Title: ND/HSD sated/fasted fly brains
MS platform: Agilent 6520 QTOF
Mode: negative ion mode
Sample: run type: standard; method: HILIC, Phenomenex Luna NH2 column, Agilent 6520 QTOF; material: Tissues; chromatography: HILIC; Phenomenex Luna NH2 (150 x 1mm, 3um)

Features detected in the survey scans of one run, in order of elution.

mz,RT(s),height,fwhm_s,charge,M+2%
502.834,1538,9.3e2,35,-,-
296.879,1538,6.4e2,8,-,-
435.083,1539,7.0e2,18,-,-
742.758,1539,5.4e2,42,-,-
291.087,1539,5.3e2,25,-,-
314.890,1540,1.0e3,15,-,-
356.849,1540,6.0e2,22,-,-
657.792,1541,1.3e3,197,-,-
399.867,1541,1.3e3,15,-,-
501.835,1541,1.1e3,8,-,-
595.787,1542,1.0e3,50,-,-
761.766,1542,7.6e2,61,-,-
691.968,1542,6.3e2,7,-,-
340.894,1542,5.5e2,16,-,-
271.879,1543,5.8e2,32,-,-
252.923,1543,5.7e2,10,-,-
864.733,1543,5.3e2,11,-,-
285.099,1543,5.2e2,14,-,-
561.806,1544,5.9e2,12,-,-
593.778,1544,5.8e2,33,-,-
337.065,1545,5.8e2,20,-,-
287.911,1546,7.3e2,20,-,-
175.956,1546,5.2e2,20,-,-
150.939,1547,1.2e3,22,-,-
176.981,1547,8.6e2,16,-,-
168.963,1547,7.6e2,49,-,-
699.802,1547,6.5e2,8,-,-
621.825,1548,8.4e2,74,-,-
94.981,1548,6.0e2,20,-,-
516.806,1549,8.7e2,20,-,-
804.760,1549,5.5e2,20,-,-
141.015,1549,5.2e2,6,-,-
176.932,1550,1.2e3,23,-,-
655.787,1550,9.5e2,5,-,-
400.862,1550,7.1e2,21,-,-
317.894,1550,6.6e2,8,-,-
212.915,1551,1.0e3,40,-,-
285.050,1551,8.4e2,15,-,-
452.825,1551,5.6e2,7,-,-
726.782,1551,5.1e2,9,-,-
198.957,1552,5.6e2,9,-,-
551.814,1553,8.0e2,22,-,-
254.958,1553,7.7e2,17,-,-
312.984,1553,6.6e2,27,-,-
138.935,1554,1.3e3,24,-,-
212.911,1555,1.0e3,11,-,-
191.019,1556,7.4e2,27,-,-
408.830,1556,6.4e2,9,-,-
611.788,1556,5.9e2,32,-,-
996.011,1557,1.3e3,138,-,-
176.928,1557,1.1e3,12,-,-
276.930,1557,7.3e2,37,-,-
733.765,1557,6.4e2,75,-,-
864.737,1557,6.3e2,57,-,-
736.767,1557,5.8e2,95,-,-
521.849,1558,5.2e2,7,-,-
413.853,1559,1.3e3,11,-,-
176.980,1559,6.9e2,5,-,-
699.795,1561,6.8e2,59,-,-
255.234,1562,8.2e2,26,-,-
196.906,1563,1.2e3,13,-,-
502.834,1563,7.5e2,9,-,-
614.784,1564,8.4e2,43,-,-
581.811,1565,8.2e2,23,-,-
459.831,1565,5.6e2,15,-,-
698.756,1565,5.3e2,68,-,-
271.879,1566,5.8e2,26,-,-
186.973,1567,9.5e2,9,-,-
432.831,1567,8.3e2,22,-,-
690.762,1567,6.3e2,159,-,-
983.992,1567,5.5e2,15,-,-
658.791,1568,1.1e3,170,-,-
448.003,1568,6.2e2,17,-,-
452.826,1568,5.8e2,17,-,-
734.769,1569,1.1e3,88,1,-
330.848,1569,9.4e2,49,-,-
198.955,1569,6.4e2,16,-,-
598.807,1569,5.7e2,11,-,-
837.746,1569,5.6e2,59,-,-
313.899,1569,5.5e2,22,-,-
622.819,1570,9.5e2,15,-,-
761.766,1570,9.4e2,76,1,-
516.797,1570,6.2e2,8,-,-
492.803,1571,6.7e2,8,-,-
597.812,1571,6.3e2,38,-,-
839.741,1571,5.7e2,82,-,-
762.762,1571,5.6e2,44,-,-
561.811,1571,5.4e2,25,-,-
786.759,1572,6.9e2,37,1,-
285.046,1572,6.6e2,6,-,-
252.923,1572,6.3e2,22,-,-
527.970,1574,1.3e3,17,-,-
543.944,1574,1.3e3,18,-,-
1002.920,1574,1.1e3,51,-,-
595.781,1574,9.3e2,10,-,-
726.787,1574,7.5e2,81,-,-
654.737,1574,5.5e2,15,-,-
177.035,1574,5.3e2,9,-,-
565.947,1575,7.0e2,8,-,-
272.883,1575,6.9e2,14,-,-
208.070,1575,5.7e2,11,-,-
537.807,1576,1.2e3,181,-,-
681.795,1576,8.7e2,33,-,-
253.021,1576,7.0e2,34,-,-
521.844,1576,5.9e2,17,-,-
275.878,1576,5.8e2,8,-,-
604.819,1576,5.2e2,13,-,-
613.789,1577,7.5e2,26,-,-
581.812,1577,7.1e2,9,-,-
392.854,1577,5.6e2,28,-,-
400.861,1577,5.2e2,9,-,-
673.753,1577,5.1e2,11,-,-
442.865,1578,8.5e2,8,-,-
491.799,1578,7.9e2,40,-,-
191.017,1578,6.3e2,20,-,-
596.815,1579,1.3e3,23,-,-
196.903,1579,1.1e3,7,-,-
314.896,1579,1.0e3,13,-,-
478.836,1579,8.2e2,26,-,-
59.015,1581,6.3e2,40,-,-
742.755,1581,5.2e2,47,-,-
254.907,1582,1.3e3,34,-,-
134.969,1582,7.7e2,15,-,-
295.887,1582,6.9e2,11,-,-
559.810,1582,5.4e2,27,-,-
196.911,1583,1.1e3,8,-,-
212.913,1583,1.1e3,18,-,-
141.017,1583,7.7e2,40,-,-
255.232,1583,7.2e2,7,-,-
597.820,1583,6.2e2,7,-,-
459.829,1583,5.4e2,10,-,-
492.802,1584,8.9e2,27,-,-
186.974,1585,1.1e3,13,-,-
516.806,1585,7.9e2,15,-,-
272.880,1585,7.3e2,15,-,-
285.048,1585,7.1e2,9,-,-
804.767,1585,6.6e2,111,-,-
581.815,1585,5.7e2,20,-,-
235.922,1585,5.4e2,15,-,-
551.810,1586,7.5e2,26,-,-
320.887,1586,5.4e2,18,-,-
543.844,1586,5.2e2,16,-,-
595.790,1587,1.1e3,13,-,-
176.929,1587,1.0e3,16,-,-
838.743,1587,8.3e2,108,-,-
431.834,1588,1.1e3,114,-,-
622.825,1588,1.0e3,15,-,-
735.770,1588,7.4e2,74,-,-
374.850,1589,9.5e2,14,-,-
276.932,1589,8.3e2,22,-,-
254.960,1589,8.2e2,14,-,-
198.954,1589,7.0e2,39,-,-
356.847,1589,6.6e2,13,-,-
116.998,1589,5.9e2,13,-,-
596.807,1590,1.2e3,8,-,-
701.797,1590,6.5e2,49,-,-
176.979,1591,8.7e2,17,-,-
216.917,1591,6.7e2,7,-,-
561.809,1591,5.9e2,26,-,-
177.040,1591,5.4e2,14,-,-
196.906,1592,1.2e3,16,-,-
550.767,1592,1.1e3,94,-,-
212.913,1592,1.1e3,8,-,-
400.867,1592,7.2e2,10,-,-
152.932,1592,6.0e2,29,-,-
366.887,1592,5.9e2,27,-,-
285.098,1592,5.9e2,9,-,-
553.818,1593,1.3e3,353,-,-
285.049,1593,8.5e2,27,-,-
459.832,1593,5.2e2,13,-,-
295.889,1594,6.6e2,15,-,-
134.973,1595,8.0e2,17,-,-
253.020,1595,7.7e2,29,-,-
175.956,1595,7.1e2,43,-,-
340.891,1595,5.5e2,12,-,-
150.939,1596,9.9e2,38,-,-
191.018,1596,6.2e2,8,-,-
272.883,1598,1.2e3,42,-,-
478.835,1598,8.9e2,38,-,-
270.928,1598,7.1e2,10,-,-
538.805,1598,6.8e2,30,-,-
252.925,1598,6.8e2,9,-,-
138.936,1599,1.3e3,38,-,-
313.904,1599,8.2e2,24,-,-
348.858,1599,6.6e2,17,-,-
630.792,1600,9.4e2,69,-,-
623.816,1600,6.0e2,7,-,-
191.021,1600,5.8e2,24,-,-
150.942,1601,8.1e2,8,-,-
296.875,1601,6.1e2,7,-,-
197.040,1601,5.7e2,28,-,-
379.903,1602,6.0e2,11,-,-
807.995,1602,5.7e2,28,-,-
621.823,1603,5.6e2,10,-,-
628.747,1604,5.6e2,20,-,-
208.071,1605,7.8e2,25,-,-
332.890,1605,6.0e2,13,-,-
452.821,1605,5.8e2,31,-,-
408.820,1605,5.4e2,26,-,-
555.815,1606,5.1e2,36,-,-
